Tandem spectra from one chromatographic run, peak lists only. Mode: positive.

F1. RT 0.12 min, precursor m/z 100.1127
<pre>
53.0391/4
55.0550/100
83.0833/74
</pre>

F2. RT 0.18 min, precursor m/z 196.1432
<pre>
54.9377/4
69.9593/20
71.9413/12
112.0437/2
113.9467/100
133.0809/3
141.9510/2
151.9243/3
154.0881/7
154.9694/94
155.0057/5
179.1018/6
</pre>

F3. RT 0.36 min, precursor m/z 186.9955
<pre>
104.9929/100
112.8960/10
186.9951/57
</pre>

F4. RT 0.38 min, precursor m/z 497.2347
<pre>
136.9401/100
218.9419/53
234.9160/40
300.9464/25
316.9194/96
316.9738/2
332.8931/19
332.9564/2
398.9251/32
399.0210/3
414.8987/5
415.0334/2
415.0942/2
497.2325/91
</pre>

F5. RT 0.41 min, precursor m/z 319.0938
<pre>
94.9310/2
136.9397/12
138.9378/20
160.8979/1
176.8739/1
176.9352/1
218.9428/6
220.9416/10
220.9943/1
234.9174/1
236.9163/6
258.9889/1
274.9115/3
319.0947/100
</pre>

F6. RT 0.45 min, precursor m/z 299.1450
<pre>
69.0350/20
83.0486/19
91.0527/12
96.9513/12
105.0663/16
107.0838/47
108.0890/9
111.0489/24
129.0544/33
130.9404/22
135.0794/100
136.0850/77
147.0645/43
165.0768/15
165.0870/12
168.0772/16
181.0910/33
186.9980/49
196.0984/19
197.1092/26
210.0822/22
211.0776/18
211.0981/9
211.1207/55
212.1154/13
212.1288/18
224.0966/9
225.1085/55
226.1040/32
239.1136/96
240.1278/24
257.1271/20
271.1371/28
281.2009/20
282.1389/64
284.1062/20
</pre>

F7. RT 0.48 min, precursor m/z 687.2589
<pre>
409.1610/12
425.1402/24
627.2118/5
627.2572/3
687.2626/100
</pre>

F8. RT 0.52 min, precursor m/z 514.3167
<pre>
55.0569/1
83.0874/4
100.1136/33
119.0864/17
135.0809/4
281.1400/3
295.1180/1
415.2118/26
512.6820/1
514.3154/100
</pre>

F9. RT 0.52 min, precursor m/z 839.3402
<pre>
425.1364/33
453.1674/100
839.3400/13
</pre>

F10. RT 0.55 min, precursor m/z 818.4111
<pre>
119.0859/11
135.0807/3
267.1244/2
281.1388/5
387.1806/27
404.2071/14
415.2122/100
432.2388/43
818.4113/24
</pre>

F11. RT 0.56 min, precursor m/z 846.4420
<pre>
119.0859/13
135.0807/4
281.1384/10
295.1177/3
397.2007/3
415.2106/100
432.2374/47
846.4396/19
</pre>

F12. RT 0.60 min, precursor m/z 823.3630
<pre>
409.1613/26
437.1932/100
823.3651/25
</pre>

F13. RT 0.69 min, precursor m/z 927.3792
<pre>
453.1571/13
513.1785/100
867.3572/28
927.3793/45
</pre>

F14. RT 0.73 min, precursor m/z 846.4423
<pre>
119.0860/10
135.0806/3
281.1385/8
397.2000/2
415.2108/100
432.2381/28
846.4414/12
</pre>

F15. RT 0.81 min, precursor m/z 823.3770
<pre>
408.1862/4
409.1725/27
437.1938/100
438.1979/3
439.1985/3
455.1638/3
823.3785/46
</pre>

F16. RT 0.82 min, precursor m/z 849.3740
<pre>
119.0852/3
415.2104/11
416.2155/20
417.2159/20
418.2223/10
432.2329/2
433.2388/6
434.2477/7
435.1674/100
435.2472/2
437.1931/56
453.1735/7
642.2952/2
849.3769/27
</pre>

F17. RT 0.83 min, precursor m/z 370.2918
<pre>
58.0767/1
60.0829/1
83.0510/2
85.0304/11
121.1064/1
133.0652/9
135.1228/1
144.1000/2
145.0934/3
149.1359/3
157.1071/1
167.1465/1
175.0147/4
191.1825/2
258.0588/5
311.2209/10
313.1161/7
314.1190/19
317.2411/2
335.2588/10
353.1804/6
353.2599/2
353.2828/5
370.2935/100
</pre>

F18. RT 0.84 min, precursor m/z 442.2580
<pre>
83.0870/1
100.1127/9
107.0841/1
119.0829/18
133.0669/2
135.0810/3
157.0974/3
207.1075/2
247.1328/3
263.1167/1
263.1281/3
389.3086/3
397.1767/2
397.2054/13
442.2603/100
</pre>

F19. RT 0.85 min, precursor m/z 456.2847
<pre>
59.0640/43
88.0765/100
88.1136/99
107.0870/5
119.0761/13
156.1385/21
357.2770/20
358.9624/10
375.3257/20
397.1972/52
403.3201/47
421.3279/24
421.3480/16
439.3389/54
</pre>

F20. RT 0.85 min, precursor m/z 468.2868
<pre>
55.0563/2
83.0901/2
100.1135/28
184.0724/2
331.1217/3
331.1339/3
369.1958/1
395.1071/1
415.3304/3
433.3218/2
451.1643/16
451.3332/2
468.2859/100
</pre>

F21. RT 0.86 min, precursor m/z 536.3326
<pre>
55.0574/2
83.0861/3
91.0568/1
100.1149/10
119.0885/2
251.1987/1
279.1202/2
281.0417/6
299.0324/2
395.0932/2
395.1086/1
399.1729/1
399.1961/2
402.0898/1
437.2249/3
438.2141/1
451.1518/1
451.1711/2
454.1687/20
476.1425/2
476.1648/4
501.3968/8
519.2207/12
519.2646/4
536.3347/100
</pre>

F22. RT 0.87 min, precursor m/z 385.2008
<pre>
77.0440/3
105.0719/6
119.0876/8
133.0646/100
151.0658/3
171.1147/3
251.1274/61
339.1998/9
367.1849/2
385.1986/21
</pre>

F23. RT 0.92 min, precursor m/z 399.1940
<pre>
55.0587/3
83.0488/4
119.0857/18
129.0693/3
133.0679/4
175.0163/7
220.1191/2
227.0443/10
235.1428/4
256.9594/5
256.9709/7
283.1072/4
287.0662/29
299.1613/6
321.2093/7
338.9673/50
339.2228/15
343.1294/100
399.1934/92
</pre>

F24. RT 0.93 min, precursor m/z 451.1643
<pre>
83.0484/1
83.0520/1
117.0092/1
119.0846/4
120.0846/1
135.0187/2
147.0122/1
165.0292/5
175.0152/12
181.0370/1
227.0500/2
231.0827/5
275.0659/6
313.1139/1
321.0347/5
331.1310/30
339.0396/2
356.9417/1
377.0886/14
387.1932/11
391.1732/3
392.1885/1
395.0992/41
406.1677/2
415.3196/1
433.1661/6
433.3313/1
434.1805/19
451.1629/100
</pre>

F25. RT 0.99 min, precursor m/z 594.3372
<pre>
88.0806/2
88.1121/9
89.1222/1
100.1138/3
119.0883/7
181.0255/2
281.1645/2
393.0839/1
395.1027/4
411.0898/2
451.1832/13
465.1796/3
467.1604/3
490.1387/3
534.1612/6
534.1774/4
538.2318/3
538.2678/3
559.3822/3
577.2595/16
577.2878/20
594.3348/100
</pre>

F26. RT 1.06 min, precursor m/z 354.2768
<pre>
88.0764/14
88.1134/100
98.9849/11
155.0462/4
211.1099/5
267.1725/14
354.2741/34
</pre>

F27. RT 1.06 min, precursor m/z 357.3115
<pre>
59.0637/39
88.0733/25
88.1113/19
89.1152/6
100.1179/10
129.0634/12
129.0759/9
130.0788/6
171.1137/7
227.0433/74
228.0496/60
283.1104/17
284.1143/80
289.1570/9
296.9466/9
304.2817/4
322.2892/14
340.1748/100
357.3167/70
</pre>

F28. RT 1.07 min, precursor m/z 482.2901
<pre>
100.1111/25
184.0815/4
411.3300/4
422.1577/4
429.3305/10
447.3145/4
447.3245/6
447.3671/15
465.3636/16
482.2912/100
</pre>

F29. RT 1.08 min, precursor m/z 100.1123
<pre>
53.0421/4
55.0581/100
83.0879/83
100.1146/76
</pre>

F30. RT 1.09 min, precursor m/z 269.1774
<pre>
57.0728/3
80.9751/7
82.9779/10
98.9849/82
100.9886/100
155.0424/14
156.0526/13
157.0498/12
212.1171/5
213.1123/23
269.1805/41
</pre>

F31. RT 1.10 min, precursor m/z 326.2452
<pre>
59.0637/44
60.0659/14
60.0841/14
98.9848/79
133.0621/33
155.0464/30
183.0909/6
196.1436/6
211.1117/52
267.1694/100
309.2229/7
</pre>

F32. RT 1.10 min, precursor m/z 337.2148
<pre>
59.0643/100
103.0586/12
133.0628/70
144.0918/14
159.0857/14
159.1178/29
187.1111/68
216.9518/56
277.2060/13
295.1360/20
319.2607/7
</pre>

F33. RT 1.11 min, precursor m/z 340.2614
<pre>
74.0979/100
98.9853/4
123.0799/3
155.0440/2
267.1714/7
284.1150/3
298.1686/2
340.2612/61
</pre>

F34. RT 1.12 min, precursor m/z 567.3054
<pre>
233.0940/7
289.1534/43
301.1408/100
301.1683/3
507.1420/3
</pre>

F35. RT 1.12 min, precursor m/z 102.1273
<pre>
57.0736/4
58.0677/8
60.0472/93
60.0841/15
74.0991/7
102.1300/100
</pre>

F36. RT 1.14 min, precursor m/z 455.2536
<pre>
59.0637/71
59.0842/2
100.1099/2
119.0850/12
455.2546/100
</pre>

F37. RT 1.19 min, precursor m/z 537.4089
<pre>
59.0608/4
88.1110/4
100.1113/5
105.0730/3
106.0733/7
119.0887/2
123.0896/8
134.0724/5
223.1525/5
279.1224/4
281.0546/9
282.0617/5
289.1488/5
351.1632/6
391.2741/8
391.3578/8
394.0827/13
394.0905/11
399.3087/31
400.1813/7
416.0280/7
449.1534/7
450.1443/29
450.1837/9
450.1947/19
451.1964/9
477.1997/5
477.2830/5
479.2700/4
493.2276/2
501.3820/28
502.3739/5
502.4019/24
519.3947/27
520.2471/100
520.3978/10
</pre>

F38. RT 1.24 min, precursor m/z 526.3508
<pre>
119.0859/3
131.0860/2
311.2364/3
354.2776/6
385.2740/100
427.2099/4
467.2757/9
508.2826/30
</pre>

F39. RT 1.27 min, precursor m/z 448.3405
<pre>
205.0398/3
215.1375/3
223.0527/9
271.2050/3
279.1129/8
319.0475/6
335.1782/8
375.1115/17
431.1743/100
448.3428/23
</pre>

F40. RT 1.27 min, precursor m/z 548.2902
<pre>
100.1107/6
124.9975/4
184.0736/100
243.0195/18
417.1588/7
449.1842/67
475.1180/13
487.2031/5
487.2247/3
505.2258/37
505.2485/13
531.1922/5
</pre>

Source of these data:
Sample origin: Homo sapiens
Study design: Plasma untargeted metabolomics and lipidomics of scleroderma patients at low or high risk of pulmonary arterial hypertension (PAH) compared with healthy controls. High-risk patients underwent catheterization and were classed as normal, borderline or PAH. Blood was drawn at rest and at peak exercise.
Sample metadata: treatment: rest; clinical group: scleroderma, high risk, borderline pulmonary pressures; material: plasma; method: reversed-phase LC-MS, positive mode, QTOF
Study: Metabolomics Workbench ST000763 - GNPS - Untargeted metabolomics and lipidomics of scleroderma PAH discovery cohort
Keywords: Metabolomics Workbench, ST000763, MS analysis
